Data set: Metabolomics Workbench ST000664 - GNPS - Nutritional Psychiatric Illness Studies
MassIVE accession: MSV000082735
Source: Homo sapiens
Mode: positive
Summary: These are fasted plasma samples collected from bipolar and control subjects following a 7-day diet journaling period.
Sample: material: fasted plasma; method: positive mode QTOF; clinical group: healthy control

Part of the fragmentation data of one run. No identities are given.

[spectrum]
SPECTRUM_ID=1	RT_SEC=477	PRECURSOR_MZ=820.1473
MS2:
(820.1455,1000)
(790.6100,56)
(766.5399,10)
(762.5964,95)
(761.5854,55)
(630.6218,17)
(612.6025,15)
(605.6046,13)
(604.6011,19)
(184.0733,45)

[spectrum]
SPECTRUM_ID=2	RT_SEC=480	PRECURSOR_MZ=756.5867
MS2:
(756.5829,1000)
(738.5818,16)
(615.5671,106)
(460.2855,30)
(420.3207,174)
(339.2882,11)
(337.2733,341)
(335.3295,18)
(322.3468,17)
(184.0741,33)

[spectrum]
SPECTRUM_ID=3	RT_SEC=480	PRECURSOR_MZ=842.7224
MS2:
(813.6713,22)
(784.6548,21)
(784.5797,1000)
(783.5690,29)
(766.6521,74)
(604.6035,45)
(184.0737,187)

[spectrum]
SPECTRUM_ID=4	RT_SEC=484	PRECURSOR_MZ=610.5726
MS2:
(610.5710,1000)
(575.5018,832)
(400.9910,209)
(369.3447,251)
(355.0838,49)
(355.0590,344)
(337.2798,432)
(313.2756,812)
(266.9931,213)
(59.0620,262)

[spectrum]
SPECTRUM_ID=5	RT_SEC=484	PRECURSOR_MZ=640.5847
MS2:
(640.5806,1000)
(623.5444,79)
(605.5378,701)
(604.5436,25)
(341.2947,271)
(340.2929,406)
(339.2911,228)

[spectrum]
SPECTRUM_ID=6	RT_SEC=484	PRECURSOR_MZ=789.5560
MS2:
(789.5589,82)
(787.1425,21)
(771.6639,28)
(195.0365,386)
(186.0774,55)
(185.0765,140)
(184.0737,1000)

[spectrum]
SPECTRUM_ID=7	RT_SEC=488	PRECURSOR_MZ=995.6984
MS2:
(995.7043,232)
(801.6788,1000)
(184.0731,126)

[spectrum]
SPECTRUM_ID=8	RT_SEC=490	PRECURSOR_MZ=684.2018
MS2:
(684.1998,1000)
(429.0872,249)
(400.9844,17)
(359.0290,18)
(355.0691,117)
(341.0184,153)
(281.0506,29)
(266.9998,15)
(221.0842,43)
(207.0323,20)

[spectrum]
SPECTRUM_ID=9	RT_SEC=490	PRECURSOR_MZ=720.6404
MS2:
(720.6393,1000)
(660.4893,149)
(603.5867,101)
(603.5599,37)
(579.5315,953)
(369.3495,56)
(322.2099,37)
(321.2063,108)
(184.0728,248)
(100.1130,219)

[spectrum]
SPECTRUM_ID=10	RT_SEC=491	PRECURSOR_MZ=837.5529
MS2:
(824.6671,94)
(823.6593,113)
(801.6843,40)
(778.5971,1000)
(777.5964,125)
(654.6079,424)
(653.6003,98)
(643.5246,758)
(217.0177,180)
(184.0733,110)

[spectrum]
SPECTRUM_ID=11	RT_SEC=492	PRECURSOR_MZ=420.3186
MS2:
(420.3176,1000)
(411.3108,313)
(325.0387,66)
(312.9976,27)
(264.2695,96)
(250.2596,18)
(222.0185,31)
(180.9596,23)
(162.9450,127)
(86.0988,20)

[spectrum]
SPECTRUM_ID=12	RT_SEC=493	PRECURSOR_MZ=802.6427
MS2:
(800.1038,46)
(784.6724,96)
(185.0763,247)
(184.0731,1000)
(124.9997,30)

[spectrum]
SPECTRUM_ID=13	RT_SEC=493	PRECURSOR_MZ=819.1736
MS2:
(814.6797,713)
(813.6733,813)
(802.6813,766)
(801.6754,798)
(776.5834,261)
(765.5902,271)
(764.5873,295)
(761.5844,285)
(760.5742,254)
(184.0724,1000)

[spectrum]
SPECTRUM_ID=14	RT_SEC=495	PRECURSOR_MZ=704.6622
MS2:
(704.6611,1000)
(687.4863,22)
(646.6221,18)
(628.5974,61)
(370.3473,18)
(369.3447,14)
(262.2501,30)
(185.0754,15)
(184.0740,105)
(59.0627,104)

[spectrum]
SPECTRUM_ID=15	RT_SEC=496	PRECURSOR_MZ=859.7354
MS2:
(859.7314,154)
(801.6797,1000)
(184.0728,149)

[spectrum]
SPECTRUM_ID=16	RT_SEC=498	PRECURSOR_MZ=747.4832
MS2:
(747.4875,1000)
(606.5770,49)
(606.5214,23)
(553.4577,718)
(217.0180,788)
(195.0318,32)
(185.0747,26)
(184.0738,184)
(140.0719,23)
(100.1116,24)

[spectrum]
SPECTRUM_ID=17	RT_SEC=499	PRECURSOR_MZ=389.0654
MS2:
(389.0638,65)
(371.0534,214)
(195.0364,1000)
(134.9790,42)
(116.9685,273)

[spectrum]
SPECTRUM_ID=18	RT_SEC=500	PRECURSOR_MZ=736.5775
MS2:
(736.5855,1000)
(719.5853,48)
(719.5603,70)
(701.5714,148)
(431.2818,75)
(369.3516,205)
(351.2208,36)
(250.2474,27)
(179.0001,42)
(59.0634,53)

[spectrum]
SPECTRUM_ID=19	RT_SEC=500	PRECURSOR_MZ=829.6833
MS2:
(823.6603,366)
(811.6800,1000)
(776.5919,63)
(764.5919,80)
(649.6292,331)
(631.6170,272)
(619.6169,60)
(264.2694,82)
(185.0760,134)
(184.0731,856)

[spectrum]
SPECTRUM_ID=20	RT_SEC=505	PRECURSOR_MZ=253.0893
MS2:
(253.0892,121)
(195.0363,1000)
(152.9892,26)
(134.9792,48)
(116.9686,675)
(114.9520,25)
(88.9377,23)
(59.0632,451)

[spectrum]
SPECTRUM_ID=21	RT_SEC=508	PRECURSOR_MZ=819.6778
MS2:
(815.6939,699)
(801.6853,620)
(778.6074,116)
(764.5842,164)
(761.5845,988)
(654.6104,72)
(187.0801,71)
(186.0778,291)
(185.0768,312)
(184.0735,1000)

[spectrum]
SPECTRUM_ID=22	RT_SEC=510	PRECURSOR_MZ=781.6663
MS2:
(781.6597,1000)
(746.6357,39)
(722.5495,74)
(722.4579,39)
(721.5792,149)
(721.5188,34)
(598.5405,47)
(598.4951,47)
(184.0742,52)
(59.0622,61)

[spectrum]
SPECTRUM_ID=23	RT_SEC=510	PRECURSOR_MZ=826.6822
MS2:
(816.6934,49)
(815.6942,1000)
(808.6980,33)
(779.5970,25)
(778.6048,246)
(768.5802,22)
(654.6126,125)
(493.3883,26)
(467.3740,23)
(184.0731,332)

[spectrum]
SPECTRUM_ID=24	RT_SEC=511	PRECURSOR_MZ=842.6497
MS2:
(824.6924,307)
(784.5818,433)
(662.6404,148)
(644.6355,108)
(630.6178,72)
(264.2661,65)
(195.0358,1000)
(185.0775,66)
(184.0735,876)
(116.9677,53)

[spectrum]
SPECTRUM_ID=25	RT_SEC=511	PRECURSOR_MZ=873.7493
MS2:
(873.7526,111)
(815.6949,1000)
(184.0738,176)

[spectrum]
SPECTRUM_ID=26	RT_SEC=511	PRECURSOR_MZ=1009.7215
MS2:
(1009.7236,247)
(815.6958,1000)
(184.0734,120)

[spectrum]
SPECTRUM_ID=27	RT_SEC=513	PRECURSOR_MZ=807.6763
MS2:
(807.6741,1000)
(749.6048,17)
(748.5659,104)
(748.4985,43)
(747.5962,39)
(696.3164,21)
(624.5591,37)
(624.4972,17)
(184.0721,86)
(59.0623,60)

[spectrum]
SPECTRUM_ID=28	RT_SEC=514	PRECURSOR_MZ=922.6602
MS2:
(922.6555,1000)
(864.6733,41)
(837.6721,833)
(778.6017,195)
(728.5652,48)
(654.6163,67)

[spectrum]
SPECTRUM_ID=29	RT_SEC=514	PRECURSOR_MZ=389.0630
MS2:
(371.0564,180)
(195.0365,1000)
(134.9785,45)
(116.9688,276)

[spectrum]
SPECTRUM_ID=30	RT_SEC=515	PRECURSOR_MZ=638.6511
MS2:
(621.5342,89)
(621.3145,156)
(620.6331,412)
(603.6116,88)
(603.5316,1000)
(339.2940,458)
(311.2892,71)
(283.2659,60)
(247.2414,42)
(59.0613,83)

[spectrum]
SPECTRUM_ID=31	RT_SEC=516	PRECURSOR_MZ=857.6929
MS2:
(857.6849,1000)
(851.6854,43)
(838.6804,45)
(837.6812,105)
(799.6654,37)
(792.5440,72)
(774.5463,66)
(762.5441,58)
(762.5132,47)
(184.0746,115)

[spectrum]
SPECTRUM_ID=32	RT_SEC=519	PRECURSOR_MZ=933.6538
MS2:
(900.6727,118)
(898.7227,105)
(875.6880,103)
(875.6500,161)
(851.6950,534)
(841.6019,215)
(739.6244,146)
(739.5957,115)
(253.0892,1000)
(195.0348,347)

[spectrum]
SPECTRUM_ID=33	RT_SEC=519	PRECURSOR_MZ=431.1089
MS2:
(431.1136,96)
(237.0830,1000)
(195.0350,789)
(134.9789,40)
(116.9685,177)

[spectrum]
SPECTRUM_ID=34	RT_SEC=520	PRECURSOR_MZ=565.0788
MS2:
(565.0800,115)
(371.0543,1000)
(353.0435,37)
(329.0079,118)
(310.9983,58)
(268.9505,35)
(195.0358,246)
(116.9688,26)

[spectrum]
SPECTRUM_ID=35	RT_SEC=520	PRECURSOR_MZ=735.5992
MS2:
(735.5909,1000)
(675.5866,28)
(648.6374,29)
(636.6210,96)
(630.6095,117)
(618.6127,179)
(610.2510,72)
(588.6103,19)
(184.0723,100)
(59.0626,71)

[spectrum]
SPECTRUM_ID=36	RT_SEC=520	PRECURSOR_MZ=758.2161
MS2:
(758.2155,1000)
(503.1024,113)
(429.0861,82)
(415.0363,61)
(355.0682,55)
(341.0166,77)
(299.0626,19)
(281.0511,143)
(221.0830,32)
(184.0729,195)

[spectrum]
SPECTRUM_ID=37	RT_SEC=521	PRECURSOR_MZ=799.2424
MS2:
(799.2453,985)
(740.5414,23)
(605.0737,312)
(587.0458,61)
(411.0454,1000)
(217.0173,517)
(184.0724,109)
(59.0629,83)

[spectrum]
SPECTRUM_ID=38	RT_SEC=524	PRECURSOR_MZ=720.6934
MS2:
(720.6923,1000)
(703.5577,10)
(703.5302,13)
(644.6326,36)
(579.5319,132)
(369.3540,71)
(335.2219,17)
(317.2045,13)
(184.0752,21)
(59.0629,98)

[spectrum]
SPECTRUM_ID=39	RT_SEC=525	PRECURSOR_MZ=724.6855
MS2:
(724.6819,1000)
(707.5075,97)
(689.5754,161)
(618.6198,109)
(371.3544,218)
(370.3547,405)
(369.3512,728)
(355.1873,104)
(321.2394,77)
(59.0638,122)

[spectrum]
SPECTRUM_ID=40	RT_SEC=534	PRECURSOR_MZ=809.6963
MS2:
(792.6812,98)
(774.6235,84)
(750.5771,1000)
(750.4983,174)
(749.6126,280)
(626.5870,442)
(626.5202,123)
(535.4347,70)
(184.0734,334)
(59.0625,65)

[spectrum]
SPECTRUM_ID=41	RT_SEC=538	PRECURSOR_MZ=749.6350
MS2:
(650.6387,307)
(632.6298,1000)
(614.6230,73)
(433.3538,60)
(432.3501,49)
(282.2811,39)
(264.2676,197)
(252.2663,23)

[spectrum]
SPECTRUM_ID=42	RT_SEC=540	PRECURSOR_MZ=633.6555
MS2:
(615.6238,352)
(603.6235,95)
(369.3955,35)
(368.3890,31)
(283.2836,111)
(282.2785,160)
(265.2726,854)
(264.2691,1000)
(253.2727,54)
(252.2676,85)

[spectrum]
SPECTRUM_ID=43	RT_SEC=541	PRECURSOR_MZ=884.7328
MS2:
(884.7234,1000)
(867.6999,298)
(672.6265,54)
(611.4680,53)
(599.5056,82)
(597.4895,66)
(589.4772,139)
(587.4675,212)
(585.4517,57)
(573.4886,60)

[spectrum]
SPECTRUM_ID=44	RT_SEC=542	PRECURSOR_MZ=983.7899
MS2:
(983.7983,1000)
(837.6747,28)
(809.5776,53)
(789.6126,103)
(503.4230,135)
(485.4163,31)
(445.3670,811)
(429.3715,263)
(427.3507,43)
(193.0852,25)

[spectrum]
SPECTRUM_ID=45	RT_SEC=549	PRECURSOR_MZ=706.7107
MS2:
(706.7144,1000)
(689.5826,45)
(688.5833,36)
(671.5895,36)
(671.5623,32)
(385.3400,35)
(369.3490,149)
(278.2833,33)
(184.0719,75)
(59.0620,102)

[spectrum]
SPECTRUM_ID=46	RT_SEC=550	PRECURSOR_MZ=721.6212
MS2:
(721.6126,1000)
(686.6076,30)
(622.6481,192)
(604.6311,43)
(580.5347,77)
(451.2178,64)
(370.3476,57)
(369.3557,34)
(365.3194,68)
(59.0625,133)

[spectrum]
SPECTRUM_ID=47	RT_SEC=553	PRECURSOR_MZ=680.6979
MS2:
(680.6992,1000)
(663.4499,615)
(662.6692,92)
(607.4004,186)
(551.3283,161)
(495.2673,118)
(383.3324,39)
(369.3474,225)
(367.3390,153)
(59.0626,140)

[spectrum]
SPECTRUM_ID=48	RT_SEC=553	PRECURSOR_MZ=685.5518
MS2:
(685.5495,772)
(552.5075,606)
(524.4770,336)
(496.4502,208)
(468.4132,746)
(467.4049,277)
(440.3816,496)
(412.3508,1000)
(411.3463,516)
(369.3489,302)

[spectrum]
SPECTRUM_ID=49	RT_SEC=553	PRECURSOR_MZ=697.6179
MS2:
(686.6352,354)
(680.5659,352)
(679.6922,276)
(634.6369,218)
(582.5598,256)
(582.5363,1000)
(580.5302,232)
(370.3560,694)
(369.3590,296)
(59.0634,528)

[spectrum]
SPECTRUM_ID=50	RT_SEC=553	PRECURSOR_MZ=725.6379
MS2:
(725.6368,1000)
(723.2487,10)
(708.5068,25)
(666.4911,40)
(666.4646,9)
(542.5004,13)
(542.4834,11)
(370.3609,11)
(60.0641,7)
(59.0627,224)

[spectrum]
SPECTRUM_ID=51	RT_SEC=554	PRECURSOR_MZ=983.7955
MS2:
(983.7976,1000)
(789.6479,36)
(789.6110,47)
(503.4140,87)
(446.3751,42)
(445.3654,572)
(430.3851,39)
(429.3705,1000)
(427.3515,35)
(385.3525,35)

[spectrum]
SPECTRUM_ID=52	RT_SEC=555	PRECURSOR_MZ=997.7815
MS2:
(997.7817,1000)
(937.5814,16)
(803.6401,15)
(504.4250,27)
(488.4346,66)
(446.3665,19)
(445.3660,200)
(430.3790,106)
(429.3706,486)
(59.0625,16)

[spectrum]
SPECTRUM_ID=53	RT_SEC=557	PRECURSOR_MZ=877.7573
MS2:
(877.7473,1000)
(683.6209,139)
(683.5483,55)
(682.6299,82)
(604.5348,33)
(578.5206,72)
(577.5145,55)
(217.0197,111)
(184.0719,77)
(59.0631,41)

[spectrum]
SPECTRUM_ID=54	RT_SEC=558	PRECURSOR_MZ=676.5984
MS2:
(659.6387,45)
(641.6272,1000)
(640.6265,77)
(639.5720,25)
(361.3554,215)
(360.3517,208)

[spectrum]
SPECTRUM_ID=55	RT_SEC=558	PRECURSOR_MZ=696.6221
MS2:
(679.5669,49)
(641.6310,38)
(581.5364,27)
(369.3510,1000)
(311.2215,116)
(293.2107,65)
(243.2092,21)
(161.1322,23)
(147.1165,22)

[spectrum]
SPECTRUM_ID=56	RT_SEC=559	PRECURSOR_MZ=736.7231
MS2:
(736.7137,361)
(575.5012,502)
(547.4717,346)
(521.4519,217)
(519.4386,604)
(491.4084,385)
(465.3922,288)
(463.3784,539)
(439.3770,1000)
(437.3600,581)

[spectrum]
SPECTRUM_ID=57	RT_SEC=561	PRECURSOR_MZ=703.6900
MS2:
(703.6921,1000)
(686.5501,9)
(679.6302,19)
(679.6000,13)
(640.6235,26)
(344.2811,11)
(344.2558,28)
(343.2604,19)
(335.2183,23)
(184.0735,181)

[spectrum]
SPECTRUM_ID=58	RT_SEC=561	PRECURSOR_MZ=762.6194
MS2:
(680.6171,1000)
(601.5156,142)
(573.4842,119)
(547.4712,72)
(545.4531,145)
(519.4369,125)
(517.4196,76)
(491.4068,153)
(465.3919,373)
(463.3758,145)

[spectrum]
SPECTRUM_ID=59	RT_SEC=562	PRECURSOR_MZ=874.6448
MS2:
(874.6461,819)
(857.7059,23)
(680.6171,1000)
(601.5114,24)
(217.0177,451)
(195.0365,31)

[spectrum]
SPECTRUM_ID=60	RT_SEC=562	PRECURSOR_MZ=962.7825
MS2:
(962.7770,1000)
(945.7732,83)
(945.7468,136)
(927.7921,58)
(927.7377,88)
(904.7067,85)
(768.6196,377)
(680.6182,110)
(665.5255,59)
(663.4940,64)
